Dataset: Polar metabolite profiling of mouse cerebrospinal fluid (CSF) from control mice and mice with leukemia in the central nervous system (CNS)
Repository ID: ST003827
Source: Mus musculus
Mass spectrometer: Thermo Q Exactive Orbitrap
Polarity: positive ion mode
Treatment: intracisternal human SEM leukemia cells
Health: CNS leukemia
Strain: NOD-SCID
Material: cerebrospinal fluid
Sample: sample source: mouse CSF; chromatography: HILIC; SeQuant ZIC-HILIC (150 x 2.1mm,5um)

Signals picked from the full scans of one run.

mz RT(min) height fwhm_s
247.057 8.49 1.8e6 13
109.039 8.49 1.3e6 13
286.091 8.49 1.1e6 40
330.128 8.49 9.3e5 35
216.050 8.49 8.0e5 19
347.088 8.49 7.8e5 13
185.064 8.49 7.3e5 10
241.129 8.49 5.6e5 14
268.081 8.49 5.4e5 14
151.050 8.49 3.5e5 11
264.107 8.52 2.4e6 63
256.081 8.52 2.0e6 52
565.998 8.52 1.5e6 13
196.060 8.52 1.3e6 38
377.118 8.52 1.1e6 30
202.989 8.52 7.3e5 13
243.047 8.52 6.8e5 17
235.100 8.52 6.7e5 48
195.061 8.52 5.3e5 27
278.134 8.52 3.5e5 11
181.061 8.55 2.2e6 13
245.076 8.55 2.2e6 29
319.004 8.55 1.5e6 13
103.039 8.55 1.4e6 16
315.080 8.55 1.3e6 24
127.050 8.55 1.3e6 35
148.097 8.55 1.1e6 13
258.079 8.55 8.2e5 27
163.050 8.55 7.8e5 13
314.053 8.55 7.7e5 6
218.079 8.55 7.2e5 8
328.103 8.55 7.1e5 14
344.097 8.55 6.5e5 92
120.062 8.55 5.8e5 8
263.024 8.55 5.5e5 10
307.113 8.55 5.4e5 63
120.070 8.55 5.3e5 6
375.102 8.55 4.6e5 43
207.076 8.55 3.9e5 11
152.070 8.55 3.7e5 10
230.065 8.57 2.4e6 25
160.060 8.57 2.0e6 22
320.097 8.57 1.9e6 24
299.086 8.57 8.9e5 59
85.028 8.57 8.8e5 22
209.085 8.57 6.8e5 36
255.060 8.57 6.5e5 10
357.139 8.57 6.0e5 27
303.049 8.57 5.1e5 10
269.076 8.57 4.2e5 60
244.081 8.60 2.5e6 29
277.102 8.60 2.3e6 22
239.066 8.60 2.0e6 71
334.112 8.60 2.0e6 62
86.060 8.60 1.8e6 25
158.045 8.60 1.8e6 67
392.118 8.60 1.6e6 46
276.107 8.60 1.6e6 17
207.097 8.60 1.5e6 29
304.102 8.60 1.5e6 75
361.171 8.60 1.5e6 11
305.097 8.60 1.5e6 22
333.128 8.60 1.1e6 100
188.091 8.60 1.1e6 19
338.107 8.60 1.0e6 27
254.069 8.60 7.9e5 8
87.044 8.60 7.7e5 13
125.034 8.60 7.0e5 10
414.102 8.60 5.8e5 33
374.118 8.60 5.7e5 14
291.154 8.60 5.2e5 8
183.076 8.62 2.5e6 27
168.065 8.62 2.5e6 19
216.086 8.62 2.5e6 22
218.065 8.62 2.0e6 27
147.076 8.62 1.9e6 16
205.118 8.62 1.8e6 14
223.092 8.62 1.4e6 16
319.112 8.62 1.4e6 70
346.123 8.62 1.4e6 21
364.123 8.62 1.2e6 38
338.097 8.62 1.2e6 22
349.075 8.62 8.9e5 11
286.055 8.62 8.7e5 21
329.097 8.62 8.5e5 32
394.133 8.62 8.3e5 24
356.108 8.62 8.2e5 16
347.107 8.62 7.6e5 30
403.097 8.62 7.6e5 83
374.107 8.62 7.5e5 52
110.023 8.62 6.3e5 14
302.097 8.62 5.9e5 10
452.139 8.62 5.7e5 43
236.112 8.62 5.4e5 11
279.090 8.62 4.2e5 29
249.079 8.62 4.2e5 21
257.065 8.65 2.4e6 11
326.088 8.65 1.7e6 19
407.081 8.65 1.5e6 17
150.055 8.65 1.4e6 22
308.097 8.65 1.4e6 70
270.108 8.65 1.3e6 24
335.107 8.65 9.9e5 24
304.065 8.65 8.5e5 17
166.050 8.65 7.7e5 33
159.149 8.65 6.9e5 108
387.103 8.65 6.1e5 21
277.074 8.65 4.0e5 17
333.080 8.68 1.7e6 11
131.118 8.68 1.5e6 16
278.124 8.68 1.4e6 17
319.076 8.68 1.4e6 11
289.102 8.68 1.4e6 43
187.107 8.68 1.3e6 17
114.091 8.68 1.2e6 22
118.050 8.68 1.1e6 19
263.123 8.68 1.0e6 76
272.087 8.68 9.4e5 19
328.113 8.68 8.6e5 19
305.086 8.68 7.5e5 11
117.018 8.68 7.3e5 62
340.123 8.68 7.3e5 17
158.165 8.68 6.8e5 129
334.123 8.68 5.0e5 19
357.092 8.68 4.9e5 25
303.081 8.68 4.6e5 16
463.105 8.68 4.4e5 13
366.102 8.68 4.3e5 21
391.086 8.68 4.1e5 11
103.058 8.70 2.2e6 27
360.091 8.70 2.1e6 21
235.092 8.70 2.1e6 41
246.096 8.70 1.9e6 59
174.039 8.70 1.8e6 17
264.071 8.70 1.7e6 24
350.107 8.70 1.6e6 41
324.128 8.70 1.4e6 24
227.066 8.70 1.4e6 41
362.107 8.70 1.3e6 29
318.081 8.70 1.3e6 17
294.117 8.70 1.3e6 19
175.071 8.70 1.2e6 19
352.123 8.70 1.2e6 54
380.118 8.70 1.2e6 41
286.139 8.70 1.1e6 17
314.085 8.70 1.1e6 16
246.060 8.70 1.1e6 24
188.055 8.70 1.0e6 25
285.107 8.70 1.0e6 60
165.066 8.70 9.9e5 29
346.112 8.70 9.6e5 27
352.086 8.70 9.4e5 14
287.087 8.70 9.2e5 27
136.060 8.70 8.6e5 16
326.107 8.70 8.5e5 22
244.092 8.70 8.5e5 19
343.113 8.70 7.9e5 44
176.055 8.70 7.8e5 40
204.050 8.70 7.2e5 17
379.133 8.70 7.1e5 32
422.128 8.70 7.0e5 81
361.075 8.70 6.8e5 17
295.084 8.70 6.6e5 17
514.139 8.70 6.5e5 8
312.128 8.70 6.2e5 41
140.070 8.70 5.4e5 19
228.050 8.70 5.2e5 24
372.092 8.70 5.1e5 51
233.065 8.70 4.9e5 14
241.118 8.70 4.8e5 16
438.123 8.70 4.6e5 17
269.065 8.70 4.0e5 13
288.070 8.73 1.7e6 22
230.027 8.73 9.9e5 17
185.044 8.73 7.3e5 24
234.076 8.73 6.9e5 19
165.059 8.73 6.3e5 17
260.087 8.73 6.2e5 8
402.102 8.73 5.8e5 17
215.055 8.73 5.6e5 33
329.133 8.73 4.9e5 33
364.134 8.73 4.6e5 10
317.097 8.76 1.2e6 36
352.103 8.76 1.2e6 6
324.092 8.76 1.1e6 29
129.018 8.76 9.3e5 8
198.097 8.76 7.6e5 33
371.059 8.76 7.5e5 11
342.119 8.76 7.5e5 10
155.034 8.76 7.2e5 10
420.113 8.76 6.1e5 21
254.086 8.76 5.3e5 11
149.023 8.76 5.1e5 76
167.034 8.76 4.9e5 8
488.150 8.76 3.8e5 14
218.113 8.78 2.7e6 29
206.066 8.78 1.6e6 13
197.092 8.78 1.1e6 81
347.058 8.78 9.7e5 25
292.113 8.78 8.7e5 33
403.084 8.78 8.6e5 35
121.076 8.78 8.0e5 25
210.060 8.78 7.8e5 14
287.075 8.78 7.4e5 25
253.081 8.78 5.0e5 19
214.090 8.81 2.1e6 62
349.123 8.81 2.0e6 19
450.046 8.81 8.7e5 8
179.040 8.81 7.6e5 13
495.062 8.81 7.2e5 10
554.055 8.81 6.3e5 6
389.070 8.81 5.7e5 11
351.139 8.81 5.3e5 29
448.050 8.84 2.5e6 10
497.059 8.84 2.3e6 10
501.053 8.84 2.1e6 10
135.096 8.84 2.0e6 13
719.056 8.84 1.9e6 13
78.067 8.84 1.9e6 11
285.046 8.84 1.5e6 10
391.052 8.84 1.5e6 10
164.091 8.84 1.5e6 17
72.055 8.84 1.4e6 8
113.034 8.84 1.4e6 10
503.050 8.84 1.4e6 8
177.043 8.84 1.1e6 11
151.086 8.84 1.1e6 27
157.074 8.84 9.1e5 10
355.170 8.84 9.1e5 8
501.155 8.84 9.0e5 8
192.065 8.84 7.9e5 35
197.044 8.84 7.3e5 19
140.034 8.84 5.9e5 41
395.047 8.84 5.7e5 11
340.077 8.84 5.1e5 10
348.068 8.84 4.4e5 10
343.164 8.86 2.2e6 11
336.052 8.86 2.0e6 11
227.102 8.86 1.9e6 92
393.049 8.86 1.7e6 10
87.079 8.86 1.3e6 11
442.058 8.86 1.2e6 8
87.055 8.86 1.2e6 11
342.043 8.86 1.1e6 10
261.071 8.86 1.1e6 24
95.060 8.86 9.8e5 65
389.055 8.86 7.9e5 6
98.096 8.86 7.5e5 488
236.124 8.86 7.5e5 11
292.065 8.86 7.5e5 25
124.073 8.86 5.9e5 10
112.087 8.86 5.5e5 33
173.044 8.86 5.3e5 13
136.087 8.86 4.9e5 19
375.102 8.86 4.2e5 16
208.060 8.86 3.5e5 16
263.146 8.89 2.0e6 10
182.044 8.89 1.0e6 19
132.096 8.89 9.3e5 10
133.069 8.89 8.8e5 35
131.082 8.89 8.0e5 25
707.073 8.89 7.8e5 13
151.050 8.89 5.3e5 10
209.092 8.92 1.3e6 33
290.097 8.92 5.2e5 8
364.134 8.92 4.5e5 16
345.056 8.97 2.0e6 16
230.095 8.97 1.6e6 22
255.058 8.97 7.6e5 13
387.091 8.97 7.3e5 29
328.103 8.97 6.5e5 16
376.087 8.97 4.5e5 22
193.082 8.97 4.0e5 13
458.150 8.97 3.9e5 35
359.060 8.97 3.7e5 14
139.086 8.99 1.1e6 108
188.103 8.99 4.9e5 16
275.123 8.99 4.2e5 6
257.113 8.99 3.9e5 17
356.097 8.99 3.8e5 13
358.114 9.02 2.7e6 13
205.082 9.02 1.3e6 35
251.123 9.02 1.3e6 44
365.118 9.02 1.1e6 24
321.128 9.02 1.0e6 67
538.057 9.02 9.7e5 16
186.087 9.02 9.6e5 11
267.118 9.02 9.2e5 17
345.092 9.02 8.6e5 13
440.139 9.02 8.0e5 29
323.107 9.02 7.8e5 40
223.100 9.02 7.7e5 13
363.070 9.02 7.6e5 10
355.071 9.02 7.1e5 13
405.113 9.02 6.6e5 36
357.118 9.02 6.6e5 11
274.055 9.02 5.8e5 24
289.054 9.02 5.4e5 14
386.118 9.02 5.3e5 14
279.118 9.02 5.2e5 13
282.081 9.02 5.2e5 17
342.081 9.02 4.2e5 11
148.086 9.02 4.1e5 86
463.105 9.02 4.0e5 10
170.092 9.02 3.8e5 21
213.048 9.02 3.7e5 8
389.118 9.02 3.5e5 10
256.102 9.02 3.4e5 14
405.101 9.02 3.3e5 8
297.069 9.02 3.2e5 6
143.034 9.02 2.8e5 19
189.037 9.05 2.3e6 8
242.065 9.05 2.3e6 24
162.112 9.05 1.7e6 10
203.052 9.05 1.7e6 6
200.055 9.05 1.3e6 16
377.085 9.05 9.6e5 11
319.063 9.05 9.2e5 11
148.097 9.05 9.0e5 8
309.128 9.05 8.2e5 30
229.129 9.05 7.4e5 13
161.092 9.05 7.1e5 8
315.069 9.05 7.0e5 11
275.076 9.05 6.9e5 29
316.063 9.05 6.9e5 13
306.118 9.05 6.9e5 14
127.086 9.05 6.8e5 79
156.085 9.05 6.6e5 44
286.053 9.05 6.1e5 6
268.128 9.05 6.0e5 8
230.027 9.05 6.0e5 8
108.044 9.05 5.2e5 83
358.072 9.05 5.0e5 19
211.071 9.05 5.0e5 62
287.123 9.05 4.4e5 41
100.039 9.05 4.2e5 21
269.076 9.05 4.2e5 19
281.133 9.05 4.0e5 11
202.118 9.05 4.0e5 24
307.113 9.05 3.1e5 17
166.071 9.07 2.0e6 14
293.086 9.07 6.9e5 32
233.113 9.07 6.6e5 46
326.107 9.07 6.3e5 11
119.045 9.07 5.1e5 17
226.092 9.07 4.5e5 19
259.092 9.10 1.8e6 14
372.129 9.10 1.3e6 16
378.102 9.10 8.9e5 40
334.089 9.10 7.6e5 14
124.039 9.10 6.6e5 116
386.145 9.10 6.1e5 19
438.123 9.10 5.2e5 19
110.060 9.10 4.9e5 52
251.102 9.10 4.8e5 67
373.074 9.10 4.6e5 14
434.128 9.10 3.3e5 8
304.150 9.13 2.0e6 13
247.128 9.13 1.5e6 11
193.061 9.13 3.7e5 124
270.107 9.13 3.4e5 29
257.065 9.15 9.3e5 14
430.144 9.15 5.4e5 11
170.081 9.15 3.1e5 27
111.044 9.18 1.4e6 25
128.070 9.18 1.1e6 33
146.092 9.18 7.3e5 13
135.055 9.18 5.2e5 41
165.051 9.18 4.6e5 17
171.149 9.18 3.8e5 472
206.092 9.18 2.9e5 24
189.123 9.21 2.7e6 14
284.076 9.21 2.0e6 14
130.043 9.21 1.4e6 8
330.081 9.21 1.4e6 25
255.097 9.21 1.3e6 30
329.134 9.21 1.2e6 13
177.087 9.21 1.2e6 17
266.065 9.21 7.6e5 14
130.041 9.21 6.3e5 8
234.076 9.21 3.7e5 13
169.058 9.23 1.6e6 13
147.068 9.23 1.5e6 14
345.078 9.23 1.5e6 22
348.069 9.23 8.5e5 11
177.123 9.23 8.2e5 13
225.123 9.23 7.9e5 13
367.149 9.23 6.8e5 16
191.081 9.23 5.5e5 135
85.028 9.23 4.6e5 29
152.070 9.23 3.6e5 13
250.118 9.23 2.2e5 13
126.128 9.23 2.1e5 10
131.047 9.26 1.6e6 17
161.128 9.26 8.0e5 10
140.126 9.26 4.4e5 457
387.102 9.26 4.0e5 57
175.071 9.26 3.0e5 21
377.071 9.29 2.1e6 19
147.084 9.29 1.2e6 17
